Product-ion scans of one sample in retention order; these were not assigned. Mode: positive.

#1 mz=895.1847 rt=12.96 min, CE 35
+++ (25-60%): 130.0779, 139.1822, 165.9483
++++ (above 60% of base peak): 515.1205, 717.5577, 443.2480, 370.8922, 227.7823, 256.7346, 154.8787

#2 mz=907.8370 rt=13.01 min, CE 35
++ (5-25%): 627.5333, 601.5182
+++ (25-60%): 100.8659, 605.5471, 623.5005, 100.8616, 265.2522, 95.0851
++++ (above 60% of base peak): 625.5145, 603.5338

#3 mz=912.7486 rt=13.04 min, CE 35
++ (5-25%): 613.5469, 653.5375, 689.8201, 563.5379
+++ (25-60%): 264.2684, 632.6339, 564.5408, 601.5117, 565.5444
++++ (above 60% of base peak): 912.7481

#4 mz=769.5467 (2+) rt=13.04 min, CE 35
++ (5-25%): 341.3419, 147.3512, 385.3686
+++ (25-60%): 173.4585, 177.1121, 221.1384, 761.5338, 769.5466, 147.3613
++++ (above 60% of base peak): 133.0858

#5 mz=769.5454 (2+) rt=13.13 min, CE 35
++ (5-25%): 221.1374, 199.1252, 1048.6354, 360.9215, 882.5341, 1424.8914, 475.8047
+++ (25-60%): 133.0854, 177.1117
++++ (above 60% of base peak): 173.4615

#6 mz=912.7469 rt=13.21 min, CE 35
++ (5-25%): 540.7763, 601.5226, 815.7995, 422.2129, 267.3285
+++ (25-60%): 615.5695, 613.5562
++++ (above 60% of base peak): 655.5555, 654.5518, 912.7493

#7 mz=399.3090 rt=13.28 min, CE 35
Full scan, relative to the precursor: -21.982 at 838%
++ (5-25%): 296.2943, 221.9184, 147.0954, 76.0184
++++ (above 60% of base peak): 399.3076

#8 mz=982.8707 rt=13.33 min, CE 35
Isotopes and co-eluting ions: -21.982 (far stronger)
++ (5-25%): 343.6802, 147.8364, 503.7482, 186.7792, 189.2416, 164.1520, 116.0379
++++ (above 60% of base peak): 601.5167, 685.6105, 683.5963

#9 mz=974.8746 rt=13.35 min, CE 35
+++ (25-60%): 109.1326, 112.0684
++++ (above 60% of base peak): 779.9885, 435.0280, 310.7330, 693.0148, 707.3569, 137.9525, 153.8162, 133.9444

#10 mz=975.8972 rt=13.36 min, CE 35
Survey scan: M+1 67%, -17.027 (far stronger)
+++ (25-60%): 336.7397, 134.9723, 136.0215, 133.0858
++++ (above 60% of base peak): 115.1226, 372.1904, 485.3887, 265.7349, 232.2131, 441.2079

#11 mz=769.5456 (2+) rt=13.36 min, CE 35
++ (5-25%): 769.5447, 147.3631, 761.5313, 147.3526, 341.3409, 385.3676
+++ (25-60%): 177.1117, 173.4626, 221.1378
++++ (above 60% of base peak): 133.0855

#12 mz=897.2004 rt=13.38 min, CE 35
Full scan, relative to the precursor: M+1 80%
++++ (above 60% of base peak): 655.8749, 825.5930, 299.3726, 616.1498, 299.7814, 549.2180, 371.0883, 277.9550, 177.1916, 157.8693

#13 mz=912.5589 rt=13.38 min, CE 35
++ (5-25%): 653.5496, 627.5267, 626.5214, 95.0851, 639.5692, 315.2675, 608.5618, 642.9339
+++ (25-60%): 613.5537
++++ (above 60% of base peak): 563.5387

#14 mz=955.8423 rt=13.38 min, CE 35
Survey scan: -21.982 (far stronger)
+++ (25-60%): 111.0487
++++ (above 60% of base peak): 325.0537, 298.3343, 580.0524, 193.9500

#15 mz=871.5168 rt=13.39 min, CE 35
++++ (above 60% of base peak): 775.6454, 674.1575, 600.1274, 775.3146, 529.1922, 362.8167, 378.4606, 205.8889, 347.8582, 152.8991

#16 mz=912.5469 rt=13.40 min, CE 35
++ (5-25%): 653.5482, 626.5186, 627.5278, 628.5281, 607.5560, 95.0851, 456.4639, 494.4224
+++ (25-60%): 613.5552
++++ (above 60% of base peak): 563.5388

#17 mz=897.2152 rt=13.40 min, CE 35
+++ (25-60%): 126.8379, 95.9957
++++ (above 60% of base peak): 599.5037, 836.6434, 458.3064, 277.9578, 281.7110, 205.8239, 139.9092, 121.1477

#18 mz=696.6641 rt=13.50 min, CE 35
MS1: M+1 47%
+++ (25-60%): 92.0346, 91.8954, 153.0764, 166.2022, 95.9842
++++ (above 60% of base peak): 89.0595, 392.7299, 377.0139, 186.7929

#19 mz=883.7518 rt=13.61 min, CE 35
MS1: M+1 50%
++ (5-25%): 238.2646, 462.9056, 255.0439, 250.7312, 246.9862, 111.9393
++++ (above 60% of base peak): 883.7599

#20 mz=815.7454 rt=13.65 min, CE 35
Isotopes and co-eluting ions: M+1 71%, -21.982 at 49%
+ (below 5%): 338.2895, 293.2390, 184.0728, 332.0967, 256.0405, 270.0168, 161.9901, 89.0594, 95.0168
++++ (above 60% of base peak): 815.7457

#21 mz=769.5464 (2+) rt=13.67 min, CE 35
++ (5-25%): 221.1379, 769.5432, 761.5305, 1213.8699, 265.1640, 767.4622
+++ (25-60%): 173.4557, 177.1118
++++ (above 60% of base peak): 133.0856, 173.4654

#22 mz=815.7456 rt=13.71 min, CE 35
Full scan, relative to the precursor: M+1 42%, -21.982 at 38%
+ (below 5%): 125.0879, 98.9304, 98.9268, 92.8864, 93.0390
++ (5-25%): 184.0732, 166.1975
++++ (above 60% of base peak): 815.7452

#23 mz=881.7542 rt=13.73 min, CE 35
++ (5-25%): 594.5511, 579.5381, 603.1063, 385.7118, 483.6585, 308.0981
+++ (25-60%): 580.5378, 608.5678, 607.5634
++++ (above 60% of base peak): 881.7610

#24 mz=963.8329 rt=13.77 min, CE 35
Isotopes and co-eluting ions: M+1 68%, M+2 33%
+ (below 5%): 675.8508, 939.9142, 107.0951, 207.8811, 273.8130, 320.3801, 172.0782, 274.0539, 169.8728
++++ (above 60% of base peak): 963.8332

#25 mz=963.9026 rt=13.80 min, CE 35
+++ (25-60%): 605.8146, 364.2881, 231.8124, 153.9673, 182.2311, 157.1795, 115.9171, 107.0950
++++ (above 60% of base peak): 659.5952, 842.0558

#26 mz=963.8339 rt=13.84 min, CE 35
+ (below 5%): 805.6884, 517.1158, 360.1257, 498.0779, 315.8972, 319.8828, 434.3192, 184.0724, 107.0949
++++ (above 60% of base peak): 963.8323

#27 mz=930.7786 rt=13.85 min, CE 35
+++ (25-60%): 631.4975, 346.9313, 821.0124, 305.0928, 256.7649, 253.1481, 600.8596, 287.7488
++++ (above 60% of base peak): 631.5647, 603.5302

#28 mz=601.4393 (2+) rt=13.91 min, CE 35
++ (5-25%): 147.3750, 825.9124, 147.3439, 635.3841, 593.9213
+++ (25-60%): 133.0855, 147.3545, 177.1117, 147.3645
++++ (above 60% of base peak): 173.4621

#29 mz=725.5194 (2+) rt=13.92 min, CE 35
++ (5-25%): 173.4543, 177.1115, 718.0124, 515.1718, 822.6065, 1129.0352, 185.6033, 907.1833
+++ (25-60%): 133.0855
++++ (above 60% of base peak): 173.4635

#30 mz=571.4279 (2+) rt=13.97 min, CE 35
++ (5-25%): 373.2326, 371.2269, 134.0888, 960.2100, 221.1382
+++ (25-60%): 133.0855, 573.3626, 555.4356, 177.1119
++++ (above 60% of base peak): 173.4606

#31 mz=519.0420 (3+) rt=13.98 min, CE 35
++ (5-25%): 1376.5734, 147.3713
+++ (25-60%): 147.3625, 147.3524, 177.1113, 147.3421
++++ (above 60% of base peak): 133.0855, 503.3059, 173.4561, 173.4658

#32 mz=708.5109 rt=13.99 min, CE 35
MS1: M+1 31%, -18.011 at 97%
+++ (25-60%): 133.0863, 609.4040, 441.2099, 499.4614, 229.8909
++++ (above 60% of base peak): 665.4655, 497.2750, 89.0601, 496.2724, 553.3379

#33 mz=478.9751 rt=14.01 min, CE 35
+++ (25-60%): 419.6880, 323.8301, 343.1944, 337.7407, 96.8601, 71.0856, 386.4542, 160.9472
++++ (above 60% of base peak): 89.0595, 133.0854

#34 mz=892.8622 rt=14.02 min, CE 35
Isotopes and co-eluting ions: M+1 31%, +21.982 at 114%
+++ (25-60%): 882.1205, 429.9904, 241.2160, 283.7968, 278.7164, 385.7856, 177.1116, 288.8243, 224.2242
++++ (above 60% of base peak): 133.0854

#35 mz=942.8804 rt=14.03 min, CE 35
++ (5-25%): 671.6308, 374.2670, 485.8636, 378.1095, 681.1462, 329.7414, 421.0876, 368.6661, 220.8116
++++ (above 60% of base peak): 643.6013

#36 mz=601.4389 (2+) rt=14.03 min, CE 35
++ (5-25%): 147.3723, 417.2574, 932.4400, 416.2568, 238.5238
+++ (25-60%): 147.3622, 147.3524, 177.1121
++++ (above 60% of base peak): 173.4581, 133.0856

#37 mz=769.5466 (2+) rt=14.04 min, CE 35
++ (5-25%): 769.5396, 199.1249, 761.5319, 341.3416, 1180.7291
+++ (25-60%): 177.1117, 221.1378
++++ (above 60% of base peak): 133.0855, 173.4563, 173.4660

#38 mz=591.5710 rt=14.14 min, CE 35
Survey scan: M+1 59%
+++ (25-60%): 582.1622, 137.0307, 434.4604, 95.0714, 99.0182, 137.0722, 564.1503, 448.2254, 135.0069
++++ (above 60% of base peak): 591.5687

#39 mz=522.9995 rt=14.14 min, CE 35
+++ (25-60%): 308.3598, 313.1147, 377.7137, 82.0964, 79.0788, 204.7820
++++ (above 60% of base peak): 89.0594, 133.0856

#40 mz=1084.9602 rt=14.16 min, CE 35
++ (5-25%): 1059.7189, 243.2100, 147.1163, 241.8587, 200.8371, 180.7782
++++ (above 60% of base peak): 369.3520

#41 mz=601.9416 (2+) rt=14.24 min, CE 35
++ (5-25%): 417.2590, 458.1015, 314.0808, 735.4987, 164.7214, 134.0885, 251.3286
+++ (25-60%): 133.0854, 177.1117
++++ (above 60% of base peak): 173.4599

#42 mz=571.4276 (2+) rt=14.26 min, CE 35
++ (5-25%): 371.2284, 555.4371, 173.4545, 587.4838, 372.2325, 373.2339
+++ (25-60%): 573.3629, 177.1118
++++ (above 60% of base peak): 173.4637, 133.0856

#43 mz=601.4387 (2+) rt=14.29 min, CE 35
++ (5-25%): 177.1122, 931.2819, 966.7112, 330.6759, 1109.5997, 902.2244, 593.9304, 186.8475
+++ (25-60%): 133.0856
++++ (above 60% of base peak): 173.4622

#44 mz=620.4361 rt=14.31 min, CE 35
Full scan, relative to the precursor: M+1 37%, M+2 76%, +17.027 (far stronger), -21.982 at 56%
++ (5-25%): 233.1892, 327.3292, 121.0642, 227.2006
+++ (25-60%): 603.4084, 491.2856, 89.0595, 133.0856, 277.2155
++++ (above 60% of base peak): 620.4393

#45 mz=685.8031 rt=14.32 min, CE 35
+++ (25-60%): 133.0858, 275.3004, 589.4875, 569.5491, 212.2362, 193.2406, 176.9465, 87.0443, 133.0130
++++ (above 60% of base peak): 89.0594

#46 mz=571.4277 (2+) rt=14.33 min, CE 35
++ (5-25%): 371.2281
+++ (25-60%): 147.3673, 177.1115, 372.2322, 221.1380
++++ (above 60% of base peak): 173.4581, 133.0855, 573.3617, 147.3577, 555.4359

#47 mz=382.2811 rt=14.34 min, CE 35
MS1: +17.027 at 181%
+++ (25-60%): 88.8815, 277.9423, 139.8863, 128.0155
++++ (above 60% of base peak): 115.0751, 80.0867, 325.2288

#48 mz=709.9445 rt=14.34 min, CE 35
+++ (25-60%): 552.3353, 495.2694, 440.2101, 89.0601, 384.1470, 439.2064, 383.1439
++++ (above 60% of base peak): 664.4615, 496.2733, 608.3987

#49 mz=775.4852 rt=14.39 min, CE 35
+++ (25-60%): 278.3183, 319.7469, 166.2014
++++ (above 60% of base peak): 133.0856, 111.0912, 685.6222, 563.2535, 503.3570, 677.5718, 89.0595

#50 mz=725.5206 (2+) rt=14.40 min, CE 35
++ (5-25%): 718.0120, 221.1380, 566.9673, 653.3876, 309.1931, 259.3661
+++ (25-60%): 133.0856, 173.4549, 177.1118
++++ (above 60% of base peak): 173.4644

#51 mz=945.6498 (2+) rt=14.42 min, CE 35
++ (5-25%): 173.4668, 1277.7357, 487.9347, 789.2142, 241.9803, 738.0214, 176.2775, 276.0092
++++ (above 60% of base peak): 173.4579, 369.3516

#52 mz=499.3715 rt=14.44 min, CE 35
+++ (25-60%): 206.0954, 226.9522, 210.1785, 134.0669, 135.0397
++++ (above 60% of base peak): 89.0596, 133.0854

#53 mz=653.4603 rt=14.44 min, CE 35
+++ (25-60%): 387.1513, 139.0469
++++ (above 60% of base peak): 89.0595, 248.1395

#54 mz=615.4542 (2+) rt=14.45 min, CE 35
++ (5-25%): 147.3676, 147.3767, 1105.3934, 322.0808, 133.0854, 617.2072
+++ (25-60%): 617.5807, 147.3577, 617.4083
++++ (above 60% of base peak): 173.4613

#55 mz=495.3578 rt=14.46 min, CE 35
+++ (25-60%): 133.0857, 126.9966, 232.1416, 104.0862, 177.0713, 265.0647, 222.8049
++++ (above 60% of base peak): 89.0594

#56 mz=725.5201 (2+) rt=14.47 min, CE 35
++ (5-25%): 727.6722, 133.0857, 918.3817, 1290.5049, 326.7695, 1263.2411, 373.7185, 513.4688
+++ (25-60%): 173.4542
++++ (above 60% of base peak): 173.4638

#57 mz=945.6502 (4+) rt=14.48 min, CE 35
++ (5-25%): 645.6164, 604.5352, 877.7192, 338.4833, 1968.1934, 1352.7694, 984.0078
+++ (25-60%): 646.6200, 945.6452
++++ (above 60% of base peak): 173.4599

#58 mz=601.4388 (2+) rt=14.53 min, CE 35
++ (5-25%): 134.0886, 416.2560, 317.3592, 177.1119, 965.2643, 742.3275
+++ (25-60%): 133.0854, 417.2602
++++ (above 60% of base peak): 173.4652, 173.4557

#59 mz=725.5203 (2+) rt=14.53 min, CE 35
++ (5-25%): 177.1118, 727.0235, 718.5086, 283.1747, 494.3399, 379.7043, 221.1377, 612.1704
+++ (25-60%): 133.0856
++++ (above 60% of base peak): 173.4619

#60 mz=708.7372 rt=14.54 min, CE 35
+ (below 5%): 227.2015, 89.0600
++ (5-25%): 607.3952, 439.2065, 551.3321, 383.1440, 327.0798
+++ (25-60%): 495.2695, 663.4579
++++ (above 60% of base peak): 708.7426

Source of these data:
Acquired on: Obitrap ID-X Tribrid
Method: reversed-phase C18, positive ESI, lipidomics
Run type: pooled QC
This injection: material: Bone
Study: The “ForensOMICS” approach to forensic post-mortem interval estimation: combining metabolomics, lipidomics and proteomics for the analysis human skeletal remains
